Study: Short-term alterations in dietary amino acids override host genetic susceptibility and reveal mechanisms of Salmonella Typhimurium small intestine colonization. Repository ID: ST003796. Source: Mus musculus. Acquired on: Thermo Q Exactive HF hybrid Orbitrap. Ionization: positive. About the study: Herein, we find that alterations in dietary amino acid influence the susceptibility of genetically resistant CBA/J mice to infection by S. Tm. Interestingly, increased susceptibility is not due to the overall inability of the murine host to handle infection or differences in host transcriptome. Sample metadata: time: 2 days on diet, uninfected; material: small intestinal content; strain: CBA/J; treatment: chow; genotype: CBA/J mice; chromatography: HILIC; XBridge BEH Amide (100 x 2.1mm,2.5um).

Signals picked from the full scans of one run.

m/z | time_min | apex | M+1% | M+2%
367.0116 | 1.31 | 4.8e5 | - | -
376.2327 | 1.31 | 1.1e6 | - | -
348.2014 | 1.31 | 1.1e6 | - | -
364.2326 | 1.31 | 1.1e6 | 16 | -
454.2643 | 1.31 | 8.6e5 | 21 | -
320.2066 | 1.31 | 8.0e5 | - | -
634.4520 | 1.31 | 7.4e5 | 35 | -
522.2907 | 1.31 | 6.1e5 | - | -
593.2756 | 1.31 | 5.9e5 | 48 | -
139.0754 | 1.31 | 5.3e5 | - | -
332.2065 | 1.31 | 5.3e5 | - | -
438.3785 | 1.31 | 5.1e5 | - | -
438.2695 | 1.31 | 5.1e5 | - | -
434.2746 | 1.31 | 4.6e5 | - | -
482.4049 | 1.31 | 4.3e5 | - | -
107.0855 | 1.31 | 4.2e5 | - | -
450.2695 | 1.32 | 9.0e5 | - | -
323.0582 | 1.32 | 5.3e5 | - | -
722.5044 | 1.32 | 4.7e5 | 51 | -
290.1960 | 1.32 | 4.2e5 | - | -
274.1647 | 1.32 | 1.2e6 | 15 | -
254.2114 | 1.32 | 5.5e5 | - | -
310.2222 | 1.32 | 5.0e5 | - | -
213.1121 | 1.32 | 4.6e5 | - | -
127.0753 | 1.32 | 4.4e5 | - | -
214.1801 | 1.33 | 9.2e5 | 17 | -
293.1956 | 1.33 | 6.0e5 | - | -
368.0433 | 1.33 | 9.7e5 | - | -
211.1329 | 1.33 | 8.1e5 | 19 | -
153.0910 | 1.33 | 6.1e5 | - | -
246.1700 | 1.33 | 5.1e5 | - | -
628.1944 | 1.33 | 4.6e5 | - | -
350.1808 | 1.33 | 4.5e5 | - | -
272.2219 | 1.34 | 7.7e5 | - | -
272.1491 | 1.34 | 5.5e5 | - | -
232.1332 | 1.34 | 4.6e5 | - | -
607.3489 | 1.34 | 1.6e6 | 43 | -
535.2703 | 1.34 | 1.5e6 | 42 | -
609.3651 | 1.34 | 6.4e5 | 46 | -
353.0125 | 1.35 | 4.5e5 | - | -
591.3177 | 1.36 | 9.5e5 | - | -
320.1702 | 1.36 | 5.6e5 | - | -
204.1231 | 1.36 | 5.2e5 | - | -
563.2652 | 1.37 | 1.1e6 | - | -
200.1645 | 1.37 | 7.7e5 | - | -
171.1492 | 1.37 | 6.7e5 | - | -
326.3780 | 1.37 | 6.6e5 | 27 | -
123.0804 | 1.37 | 2.6e6 | - | -
585.2706 | 1.37 | 2.1e6 | 36 | -
584.2628 | 1.37 | 8.0e5 | - | -
289.2484 | 1.37 | 7.0e5 | - | -
266.1725 | 1.37 | 6.9e5 | - | -
352.1964 | 1.37 | 5.9e5 | - | -
288.2281 | 1.37 | 5.6e5 | - | -
109.0647 | 1.37 | 4.6e5 | - | -
647.5091 | 1.37 | 4.1e5 | - | -
384.2954 | 1.38 | 8.6e5 | - | -
255.1227 | 1.38 | 6.4e5 | - | -
215.1278 | 1.38 | 5.4e5 | - | -
564.2686 | 1.38 | 4.4e5 | - | -
115.0753 | 1.38 | 9.7e5 | - | -
180.1747 | 1.38 | 4.1e5 | - | -
278.1598 | 1.39 | 2.4e6 | 16 | -
151.0966 | 1.39 | 1.5e6 | 9 | -
89.0601 | 1.39 | 5.2e5 | - | -
249.1696 | 1.39 | 4.9e5 | - | -
332.3310 | 1.39 | 4.4e5 | - | -
138.0550 | 1.39 | 7.7e5 | - | -
252.2169 | 1.39 | 7.2e5 | - | -
133.0859 | 1.39 | 6.4e5 | - | -
324.2016 | 1.39 | 6.2e5 | - | -
180.1019 | 1.40 | 1.0e6 | - | -
460.2441 | 1.40 | 6.3e5 | 23 | -
410.2382 | 1.40 | 6.0e5 | - | -
165.0911 | 1.40 | 5.1e5 | - | -
336.2015 | 1.40 | 2.5e6 | 15 | -
169.0860 | 1.41 | 1.9e6 | 10 | -
227.1278 | 1.41 | 9.3e5 | 14 | -
216.1959 | 1.41 | 8.6e5 | 14 | -
292.1753 | 1.41 | 6.7e5 | - | -
245.1384 | 1.41 | 6.2e5 | - | -
212.1645 | 1.41 | 1.8e6 | 13 | -
230.1751 | 1.41 | 1.4e6 | 13 | -
348.2743 | 1.41 | 6.9e5 | 14 | -
304.2998 | 1.41 | 5.2e5 | 27 | -
309.2270 | 1.41 | 2.7e6 | 16 | 17
262.1649 | 1.41 | 1.0e6 | 12 | -
347.2427 | 1.41 | 7.5e5 | 26 | -
364.2691 | 1.41 | 5.3e5 | - | -
199.1693 | 1.41 | 4.1e5 | - | -
326.2536 | 1.42 | 1.1e6 | 18 | -
172.1332 | 1.42 | 6.9e5 | - | -
183.1017 | 1.42 | 1.1e6 | 11 | -
235.1692 | 1.43 | 8.8e5 | 14 | -
357.0037 | 1.44 | 4.5e5 | - | -
411.1913 | 1.44 | 4.4e5 | 27 | -
227.1641 | 1.44 | 4.1e5 | - | -
441.2019 | 1.44 | 3.3e6 | 27 | 5
545.3334 | 1.44 | 5.7e5 | - | -
299.1389 | 1.44 | 4.4e5 | 22 | -
198.1489 | 1.45 | 1.7e6 | 16 | -
216.1595 | 1.45 | 1.0e6 | - | -
361.3138 | 1.45 | 8.8e5 | 23 | -
354.3365 | 1.46 | 5.5e5 | 26 | -
365.0325 | 1.46 | 4.2e5 | - | -
946.5280 | 1.46 | 9.1e5 | 56 | 17
303.1702 | 1.46 | 8.9e5 | - | -
295.2115 | 1.46 | 7.0e5 | 17 | -
560.3251 | 1.47 | 4.6e5 | 41 | -
400.3785 | 1.47 | 4.2e5 | 30 | -
436.0366 | 1.48 | 6.6e5 | 20 | -
496.3631 | 1.49 | 1.4e6 | 32 | -
695.3072 | 1.49 | 7.9e5 | 41 | -
563.2897 | 1.49 | 7.1e5 | 31 | -
230.2479 | 1.49 | 6.2e5 | 15 | -
216.1384 | 1.49 | 5.6e5 | - | -
466.3527 | 1.49 | 5.6e5 | - | -
184.1333 | 1.49 | 5.0e5 | - | -
214.2530 | 1.49 | 1.5e6 | 15 | -
260.1493 | 1.49 | 9.8e5 | - | -
379.1685 | 1.49 | 7.2e5 | 24 | -
116.0705 | 1.49 | 4.4e5 | - | -
583.2550 | 1.49 | 4.2e5 | - | -
356.3520 | 1.50 | 1.3e6 | 26 | -
333.1443 | 1.50 | 4.3e5 | 22 | -
430.3889 | 1.51 | 9.8e5 | 31 | -
237.1696 | 1.51 | 1.5e6 | 13 | -
475.1234 | 1.51 | 6.8e5 | 28 | -
181.0261 | 1.51 | 5.6e5 | - | -
544.2937 | 1.51 | 4.3e5 | - | -
264.0535 | 1.51 | 1.0e6 | 10 | -
402.3576 | 1.51 | 6.7e5 | - | -
309.2058 | 1.52 | 8.8e5 | - | -
370.3313 | 1.52 | 5.1e5 | - | -
355.2628 | 1.53 | 1.5e6 | 25 | -
362.2533 | 1.53 | 9.1e5 | 22 | -
327.2162 | 1.53 | 4.8e5 | - | -
498.3787 | 1.53 | 2.8e6 | - | -
373.2736 | 1.53 | 2.0e6 | - | -
834.6082 | 1.53 | 1.6e6 | - | -
605.3333 | 1.53 | 1.4e6 | - | -
494.3474 | 1.53 | 1.3e6 | - | -
436.3783 | 1.53 | 1.2e6 | 39 | -
358.3676 | 1.53 | 9.5e5 | 29 | -
483.3509 | 1.53 | 8.2e5 | - | -
414.3211 | 1.53 | 8.1e5 | - | -
546.3459 | 1.53 | 7.0e5 | 27 | -
372.3473 | 1.53 | 6.6e5 | - | -
817.5818 | 1.53 | 5.9e5 | 54 | -
299.1600 | 1.53 | 5.5e5 | - | -
524.3710 | 1.53 | 5.3e5 | - | -
281.1958 | 1.53 | 5.3e5 | - | -
346.1682 | 1.53 | 4.4e5 | - | -
563.3074 | 1.53 | 4.2e5 | - | -
534.3458 | 1.54 | 3.1e6 | 33 | -
459.1283 | 1.54 | 2.6e6 | 28 | -
170.1175 | 1.54 | 1.2e6 | - | -
568.3400 | 1.54 | 6.4e5 | 43 | -
581.2855 | 1.54 | 5.9e5 | - | -
532.3301 | 1.54 | 5.6e5 | - | -
497.2930 | 1.54 | 5.5e5 | - | -
585.2707 | 1.54 | 5.3e5 | - | -
540.3354 | 1.54 | 4.7e5 | - | -
568.3117 | 1.54 | 4.6e5 | 49 | -
142.1227 | 1.54 | 4.6e5 | - | -
442.3160 | 1.54 | 4.6e5 | - | -
223.1540 | 1.54 | 4.6e5 | - | -
377.2087 | 1.54 | 4.4e5 | - | -
549.3073 | 1.54 | 4.3e5 | - | -
575.3358 | 1.54 | 1.9e6 | 33 | -
344.2796 | 1.54 | 1.4e6 | 23 | -
410.2900 | 1.54 | 1.3e6 | - | -
412.3055 | 1.54 | 1.2e6 | 38 | -
382.2586 | 1.54 | 1.1e6 | - | -
470.3838 | 1.54 | 1.1e6 | 32 | -
614.3170 | 1.54 | 9.0e5 | 33 | -
557.3615 | 1.54 | 7.9e5 | - | -
346.2921 | 1.54 | 7.9e5 | - | -
385.3464 | 1.54 | 7.1e5 | 36 | -
91.0545 | 1.54 | 7.0e5 | - | -
291.1953 | 1.54 | 6.1e5 | - | -
165.0911 | 1.54 | 6.1e5 | - | -
689.3463 | 1.54 | 6.0e5 | - | -
372.3104 | 1.54 | 5.5e5 | - | -
285.2059 | 1.54 | 5.2e5 | - | -
555.3459 | 1.54 | 4.4e5 | - | -
528.1920 | 1.54 | 4.3e5 | - | -
87.0740 | 1.54 | 4.2e5 | - | -
484.3631 | 1.55 | 3.6e6 | 33 | -
478.2927 | 1.55 | 2.8e6 | 27 | -
598.4320 | 1.55 | 2.6e6 | 39 | 9
562.3406 | 1.55 | 2.6e6 | 37 | -
482.3474 | 1.55 | 2.6e6 | - | -
86.8232 | 1.55 | 2.5e6 | - | -
593.3334 | 1.55 | 2.4e6 | - | -
430.3162 | 1.55 | 1.7e6 | 29 | -
442.3525 | 1.55 | 1.6e6 | 29 | -
428.3006 | 1.55 | 1.5e6 | - | -
466.3163 | 1.55 | 1.3e6 | 26 | -
86.8240 | 1.55 | 1.2e6 | - | -
